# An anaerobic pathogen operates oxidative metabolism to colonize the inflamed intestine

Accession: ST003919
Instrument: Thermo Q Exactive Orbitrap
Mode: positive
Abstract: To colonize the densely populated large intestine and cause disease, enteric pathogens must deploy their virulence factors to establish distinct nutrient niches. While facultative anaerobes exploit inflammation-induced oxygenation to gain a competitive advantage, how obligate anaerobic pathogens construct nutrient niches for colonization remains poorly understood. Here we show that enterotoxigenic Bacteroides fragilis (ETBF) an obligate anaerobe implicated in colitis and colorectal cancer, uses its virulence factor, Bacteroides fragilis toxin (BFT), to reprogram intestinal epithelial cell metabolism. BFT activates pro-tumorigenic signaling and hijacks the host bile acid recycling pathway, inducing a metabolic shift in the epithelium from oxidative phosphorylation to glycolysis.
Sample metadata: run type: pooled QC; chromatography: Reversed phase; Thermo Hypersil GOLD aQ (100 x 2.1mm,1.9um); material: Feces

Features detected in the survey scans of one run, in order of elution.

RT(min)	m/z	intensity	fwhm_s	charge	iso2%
1.40	320.145	1.4e6	2	-	-
1.40	309.075	1.3e6	2	-	-
1.40	254.077	1.3e6	2	-	-
1.40	243.145	1.2e6	2	-	-
1.40	338.075	1.2e6	2	-	-
1.40	203.139	1.1e6	2	-	-
1.40	297.145	1.1e6	2	-	-
1.40	273.084	1.1e6	1	-	-
1.40	198.087	1.1e6	2	-	-
1.40	287.135	1.1e6	2	-	-
1.40	385.124	1.1e6	2	-	-
1.40	168.066	1.1e6	2	-	-
1.40	356.155	1.0e6	3	-	-
1.40	310.176	1.0e6	3	-	-
1.40	226.071	9.7e5	2	-	-
1.40	310.140	9.5e5	2	-	-
1.40	276.156	8.8e5	2	-	-
1.40	202.611	8.7e5	2	-	-
1.40	206.613	8.6e5	2	-	-
1.40	402.161	8.4e5	3	-	-
1.40	384.188	8.4e5	3	-	-
1.40	294.678	8.2e5	2	-	-
1.40	275.160	8.2e5	2	-	-
1.40	216.632	8.0e5	1	-	-
1.40	269.113	8.0e5	2	-	-
1.40	295.157	7.7e5	2	-	-
1.40	278.117	7.5e5	2	-	-
1.40	128.107	7.5e5	2	-	-
1.40	317.182	7.4e5	2	-	-
1.40	521.172	7.3e5	2	-	-
1.40	302.098	7.2e5	2	-	-
1.40	198.076	7.0e5	2	-	-
1.40	231.631	7.0e5	1	-	-
1.40	270.156	6.9e5	2	-	-
1.40	351.206	6.8e5	2	-	-
1.40	271.122	6.8e5	2	-	-
1.40	219.123	6.8e5	2	-	-
1.41	160.061	5.2e6	2	-	-
1.41	188.092	4.2e6	2	-	-
1.41	173.140	4.2e6	2	-	-
1.41	347.229	4.0e6	2	1	-
1.41	317.218	3.5e6	2	1	-
1.41	215.139	3.4e6	2	-	-
1.41	389.239	3.2e6	2	1	16
1.41	143.118	3.1e6	2	-	-
1.41	362.086	3.0e6	2	-	-
1.41	331.125	2.8e6	2	-	-
1.41	388.255	2.7e6	2	1	-
1.41	244.129	2.7e6	2	-	-
1.41	216.626	2.7e6	2	2	-
1.41	286.097	2.6e6	1	-	-
1.41	254.088	2.5e6	2	-	-
1.41	286.140	2.1e6	2	-	-
1.41	296.099	2.1e6	2	-	-
1.41	256.093	1.8e6	2	-	-
1.41	322.080	1.8e6	2	-	-
1.41	343.161	1.8e6	2	-	-
1.41	126.055	1.7e6	2	-	-
1.41	209.127	1.7e6	3	2	-
1.41	404.214	1.6e6	2	-	-
1.41	375.151	1.6e6	2	-	-
1.41	347.156	1.6e6	2	-	-
1.41	252.170	1.5e6	2	-	-
1.41	126.091	1.4e6	2	-	-
1.41	318.129	1.4e6	2	-	-
1.41	172.120	1.4e6	2	-	-
1.41	244.093	1.3e6	2	-	-
1.41	180.124	1.3e6	2	-	-
1.41	240.098	1.3e6	2	-	-
1.41	326.182	1.3e6	2	-	-
1.41	242.114	1.3e6	2	-	-
1.41	348.140	1.2e6	2	-	-
1.41	461.272	1.1e6	2	-	-
1.41	157.134	1.1e6	2	-	-
1.41	209.637	1.1e6	2	-	-
1.41	260.160	1.1e6	2	-	-
1.41	439.157	1.1e6	1	-	-
1.41	210.062	1.1e6	2	-	-
1.41	202.597	1.0e6	2	-	-
1.41	176.055	1.0e6	2	-	-
1.41	254.113	1.0e6	2	-	-
1.41	199.108	9.6e5	2	-	-
1.41	153.066	9.4e5	2	-	-
1.41	373.171	9.4e5	2	-	-
1.41	357.140	9.3e5	2	-	-
1.41	233.113	9.2e5	2	-	-
1.41	576.310	9.1e5	2	-	-
1.41	450.256	9.1e5	2	-	-
1.41	327.130	9.0e5	2	-	-
1.41	260.124	9.0e5	2	-	-
1.41	319.141	9.0e5	2	-	-
1.41	112.050	9.0e5	3	-	-
1.41	316.150	8.7e5	2	-	-
1.41	224.140	8.5e5	2	-	-
1.41	316.684	8.3e5	2	-	-
1.41	245.629	8.1e5	2	-	-
1.41	432.245	7.7e5	2	-	-
1.41	251.106	7.7e5	1	-	-
1.41	403.230	7.6e5	2	-	-
1.41	283.140	7.5e5	3	-	-
1.41	287.681	7.5e5	2	-	-
1.41	414.162	7.4e5	2	-	-
1.41	342.166	7.4e5	3	-	-
1.41	163.595	7.4e5	1	-	-
1.41	435.173	7.3e5	2	-	-
1.41	617.241	7.2e5	2	-	-
1.41	296.161	7.2e5	2	-	-
1.41	218.103	7.2e5	2	-	-
1.41	206.103	7.0e5	2	-	-
1.41	284.124	7.0e5	2	-	-
1.41	375.187	6.9e5	2	-	-
1.41	298.114	6.8e5	2	-	-
1.41	225.123	6.7e5	4	-	-
1.41	294.118	6.7e5	2	-	-
1.41	318.166	6.7e5	3	-	-
1.41	148.043	6.6e5	1	-	-
1.41	257.113	6.5e5	3	-	-
1.41	331.234	4.3e6	3	1	-
1.41	374.240	3.5e6	2	1	-
1.41	175.108	3.3e6	2	-	-
1.41	345.140	3.3e6	2	1	-
1.41	217.118	2.5e6	5	-	-
1.41	168.113	2.4e6	2	-	-
1.41	274.092	2.4e6	2	-	-
1.41	202.119	2.2e6	2	-	-
1.41	359.156	2.2e6	3	-	-
1.41	361.244	2.0e6	3	-	-
1.41	208.064	2.0e6	3	-	-
1.41	186.118	1.9e6	2	-	-
1.41	258.145	1.7e6	2	-	-
1.41	112.039	1.7e6	1	-	-
1.41	364.198	1.4e6	2	-	-
1.41	102.055	1.3e6	2	-	-
1.41	432.173	1.3e6	2	-	-
1.41	238.147	1.2e6	2	-	-
1.41	356.193	1.2e6	2	-	-
1.41	171.113	1.2e6	2	-	-
1.41	218.150	1.2e6	2	-	-
1.41	227.103	1.1e6	3	-	-
1.41	305.134	1.0e6	2	-	-
1.41	174.113	9.9e5	2	-	-
1.41	231.140	9.8e5	3	-	-
1.41	238.093	9.8e5	2	-	-
1.41	409.182	9.7e5	2	-	-
1.41	272.124	9.7e5	2	-	-
1.41	430.157	9.0e5	2	-	-
1.41	223.634	9.0e5	3	-	-
1.41	291.082	8.9e5	2	-	-
1.41	212.092	8.5e5	2	-	-
1.41	178.600	8.4e5	2	-	-
1.41	361.139	8.4e5	2	-	-
1.41	227.139	8.4e5	3	-	-
1.41	151.058	8.3e5	2	-	-
1.41	402.246	8.3e5	2	-	-
1.41	416.177	7.9e5	2	-	-
1.41	308.177	7.5e5	2	-	-
1.41	317.161	7.0e5	2	-	-
1.41	352.173	7.0e5	1	-	-
1.41	194.103	6.9e5	2	-	-
1.41	220.119	6.8e5	3	-	-
1.42	181.126	5.1e6	3	2	-
1.42	384.151	2.4e6	2	-	-
1.42	315.166	2.2e6	2	-	-
1.42	144.102	1.6e6	2	-	-
1.42	332.145	7.6e5	2	-	-
1.42	458.188	3.3e6	2	1	-
1.42	260.197	2.2e6	3	-	-
1.42	283.129	2.1e6	3	-	-
1.42	208.634	1.8e6	3	-	-
1.42	166.622	1.5e6	2	-	-
1.42	222.645	1.1e6	2	-	-
1.42	248.149	1.1e6	2	-	-
1.42	235.119	2.4e6	3	-	-
1.42	170.081	2.3e6	3	-	-
1.42	515.210	1.8e6	2	-	-
1.42	226.129	1.2e6	3	-	-
1.43	130.050	4.5e6	1	-	-
1.43	345.224	1.1e6	3	-	-
1.43	300.119	8.6e5	3	-	-
1.43	173.116	3.3e6	2	2	-
1.43	158.093	3.0e6	2	-	-
1.43	215.103	1.9e6	4	-	-
1.43	154.050	8.7e5	2	-	-
1.43	232.141	7.9e5	2	-	-
1.43	184.061	4.1e6	2	1	-
1.43	238.155	2.0e6	2	-	-
1.44	246.145	2.2e6	4	-	-
1.44	162.095	1.3e6	2	-	-
1.44	86.035	1.1e6	2	-	-
1.44	541.273	1.5e6	1	1	-
1.45	200.103	2.1e6	5	1	-
1.45	186.124	1.7e6	2	1	83
1.45	136.062	1.6e6	2	-	-
1.45	242.158	1.5e6	15	-	-
1.45	324.186	9.7e5	2	-	-
1.45	188.128	7.6e5	2	-	-
1.45	560.231	7.2e5	2	1	-
1.45	365.182	1.9e6	2	1	-
1.45	309.167	1.1e6	2	-	-
1.45	183.095	1.0e6	2	2	-
1.45	267.145	1.0e6	3	-	-
1.45	174.076	8.7e5	3	-	-
1.45	188.116	2.8e6	2	-	-
1.45	346.124	1.8e6	6	1	-
1.45	256.093	1.7e6	3	1	-
1.45	189.115	1.5e6	2	-	-
1.45	245.160	1.3e6	2	1	-
1.45	195.129	1.2e6	3	2	-
1.45	131.064	1.1e6	3	-	-
1.45	216.098	6.8e5	3	-	-
1.46	291.155	2.1e6	3	1	-
1.46	156.077	1.1e6	3	-	-
1.46	231.145	9.8e5	3	-	-
1.46	136.076	9.0e5	1	-	-
1.46	375.235	8.9e5	3	-	-
1.46	184.108	7.8e5	3	-	-
1.46	389.251	6.7e5	2	-	-
1.46	219.134	3.4e6	2	1	-
1.46	204.087	1.2e6	3	-	-
1.46	324.130	7.2e5	3	-	-
1.47	159.113	3.1e6	2	2	-
1.47	317.218	2.9e6	3	1	-
1.47	236.113	2.7e6	3	1	-
1.47	148.097	1.6e6	3	-	-
1.47	341.145	1.2e6	4	1	-
1.47	201.627	1.1e6	2	2	-
1.47	402.246	9.4e5	3	1	-
1.47	243.637	8.5e5	3	2	-
1.47	259.140	6.7e5	3	-	-
1.47	85.085	1.7e6	11	-	-
1.47	162.076	1.4e6	3	-	-
1.47	203.139	1.1e6	3	-	-
1.47	160.108	7.7e5	2	-	-
1.48	110.060	3.6e6	2	1	-
1.48	180.124	3.4e6	3	2	-
1.48	180.136	3.3e6	2	2	-
1.48	362.086	2.1e6	3	1	-
1.48	269.150	2.9e6	2	1	-
1.48	359.240	2.9e6	2	1	-
1.48	359.265	1.2e6	2	1	-
1.48	417.187	9.5e5	2	1	-
1.48	294.181	3.9e6	2	1	-
1.48	147.594	2.9e6	2	-	-
1.48	289.151	2.7e6	2	1	-
1.48	172.060	2.1e6	3	1	-
1.48	374.119	1.7e6	4	1	-
1.48	195.124	1.7e6	3	2	-
1.48	212.053	1.3e6	2	-	-
1.48	212.103	1.2e6	3	1	-
1.48	292.129	1.2e6	2	1	-
1.48	120.081	8.4e5	3	-	-
1.49	389.239	1.8e6	2	1	-
1.49	363.155	1.5e6	2	1	-
1.49	186.118	1.2e6	2	2	-
1.49	148.060	1.1e6	3	-	-
1.49	288.192	1.0e6	3	-	-
1.49	362.156	6.9e5	3	-	-
1.49	123.044	4.5e6	2	1	-
1.49	119.049	2.2e6	3	1	-
1.49	147.044	2.2e6	2	1	-
1.49	91.055	1.4e6	3	-	-
1.49	445.277	1.1e6	3	-	-
1.49	95.049	9.3e5	3	-	-
1.49	555.193	7.0e5	2	-	-
1.50	269.161	2.5e6	3	1	-
1.50	401.167	1.6e6	3	-	-
1.50	223.142	1.2e6	3	-	-
1.50	566.208	8.2e5	2	-	-
1.51	460.276	1.1e6	3	1	-
1.51	272.124	7.3e5	4	-	-
1.51	136.062	3.0e6	3	1	-
1.51	260.161	3.0e6	3	1	-
1.51	230.642	1.8e6	3	-	-
1.51	374.203	1.0e6	3	1	-
1.51	279.101	8.0e5	3	1	-
1.51	100.076	6.6e5	3	-	-
1.52	567.191	7.6e5	2	1	-
1.53	375.224	2.3e6	3	1	-
1.53	188.116	2.2e6	3	2	-
1.53	417.246	1.7e6	3	1	-
1.53	200.121	1.3e6	3	2	-
1.53	282.083	1.3e6	3	1	17
1.53	270.181	8.0e5	3	-	-
1.53	240.087	6.7e5	3	-	-
1.53	200.103	3.3e6	3	1	-
1.53	375.191	2.6e6	4	1	-
1.53	209.127	2.1e6	3	2	-
1.53	345.224	1.6e6	3	1	-
1.53	173.116	1.4e6	4	2	-
1.53	242.114	1.1e6	3	1	-
1.53	379.128	9.5e5	2	1	-
1.53	208.634	6.9e5	2	-	-
1.54	259.093	2.5e6	3	1	-
1.54	402.160	1.5e6	5	1	-
1.54	450.162	1.2e6	2	1	-
1.54	168.015	8.5e5	3	-	-
1.54	552.180	1.8e6	2	1	-
1.54	306.148	1.3e6	3	-	-
1.54	520.190	7.5e5	2	1	-
1.54	138.043	7.4e5	1	-	-
1.55	288.119	4.4e6	5	-	-
1.55	219.134	3.3e6	3	1	-
1.55	297.145	3.3e6	3	1	-
1.55	230.114	9.8e5	3	1	-
1.55	541.157	3.5e6	2	1	-
1.55	311.124	1.2e6	3	1	-
1.55	367.161	6.9e5	3	1	-
1.55	556.200	6.9e5	2	1	-
1.56	174.124	3.7e6	2	1	-
1.56	247.129	2.6e6	3	1	-
1.56	291.070	1.2e6	4	1	-
1.56	559.151	9.0e5	2	1	-
1.56	399.187	6.9e5	4	-	-
1.56	515.210	6.6e5	2	-	-
1.57	259.129	2.0e6	5	1	-
1.57	524.174	2.0e6	2	1	7
1.57	377.167	1.3e6	3	1	-
1.57	501.230	1.2e6	2	1	-
1.57	359.265	1.7e6	3	1	-
1.57	230.103	1.5e6	3	1	-
1.57	334.161	6.8e5	3	-	-
1.57	180.136	4.6e6	3	2	-
1.58	221.096	1.3e6	2	-	-
1.58	102.128	1.1e6	3	-	-
1.58	449.239	8.0e5	6	1	-
1.58	225.124	7.1e5	6	-	-
1.59	304.150	3.1e6	4	1	-
1.59	283.140	1.1e6	3	-	-
1.59	440.225	9.2e5	2	1	-
1.59	324.192	7.2e5	3	-	-
1.61	215.139	2.3e6	3	1	-
1.61	260.161	3.8e6	3	1	-
1.61	159.149	2.0e6	3	1	-
1.61	273.119	1.1e6	3	1	-
1.61	237.145	1.1e6	2	2	-
1.61	194.140	8.4e5	2	2	-
1.61	202.119	6.5e5	3	-	-
1.62	300.119	2.3e6	3	1	-
1.62	333.177	1.0e6	3	1	-
1.62	263.124	6.5e5	3	-	-
1.62	233.108	2.7e6	3	2	-
1.62	465.209	2.6e6	4	1	-
1.62	161.597	1.8e6	2	2	-
1.62	322.187	1.7e6	3	1	-
1.62	122.068	1.7e6	1	-	-
1.62	151.062	1.3e6	2	1	35
1.62	620.203	8.5e5	3	-	-
1.62	224.111	8.1e5	3	-	-
1.62	180.124	8.0e5	2	2	-
1.62	234.097	6.6e5	3	-	-
1.63	221.092	2.9e6	2	1	-
1.63	269.161	3.3e6	2	1	-
1.63	374.119	1.4e6	3	1	-
1.63	359.156	1.1e6	4	1	-
1.63	503.210	8.4e5	3	1	-
1.63	376.171	8.1e5	3	-	-
1.63	361.172	6.6e5	3	1	-
1.64	142.098	1.6e6	2	-	-
1.64	294.118	1.4e6	3	1	-
1.64	414.198	1.1e6	3	1	-
1.64	206.102	1.1e6	3	-	-
1.64	222.080	8.0e5	4	-	-
1.64	213.980	9.3e5	4	-	-
1.65	362.156	9.1e5	3	-	-
1.65	208.072	7.9e5	2	-	-
1.65	170.045	6.8e5	3	-	-
1.65	375.224	1.9e6	3	1	-
1.65	188.055	1.6e6	3	1	-
1.65	174.124	1.1e6	3	-	-
1.65	239.103	1.1e6	3	1	-
1.65	119.034	8.3e5	2	-	-
1.66	188.116	1.3e6	3	-	-
1.66	178.090	4.5e6	2	1	5
1.66	247.129	4.1e6	3	1	-
1.66	290.171	2.4e6	3	1	-
1.66	260.197	2.0e6	3	1	-
1.66	252.145	1.6e6	3	2	-
1.66	238.639	1.5e6	2	2	-
1.66	503.282	1.3e6	2	1	-
1.66	196.097	1.1e6	3	1	-
1.66	206.085	1.1e6	3	1	-
1.66	476.272	8.6e5	3	1	-
1.67	232.129	3.3e6	3	1	-
1.67	253.118	1.7e6	2	-	-
1.67	132.066	2.5e6	3	1	-
1.67	90.055	9.2e5	3	-	-
1.68	246.145	3.8e6	3	1	-
1.68	266.186	1.8e6	3	1	-
1.68	232.045	1.4e6	4	1	-
1.69	198.087	9.0e5	3	1	-
1.69	230.642	6.5e5	3	2	-
1.69	180.136	2.3e6	2	-	-
1.69	386.659	1.1e6	4	2	-
1.69	205.108	9.7e5	3	2	-
1.69	147.613	8.9e5	3	-	-
1.69	302.135	7.5e5	9	-	-
1.70	294.218	2.6e6	3	1	-
1.70	290.135	7.2e5	3	-	-
1.70	183.113	6.9e5	3	-	-
1.71	212.103	1.4e6	3	1	-
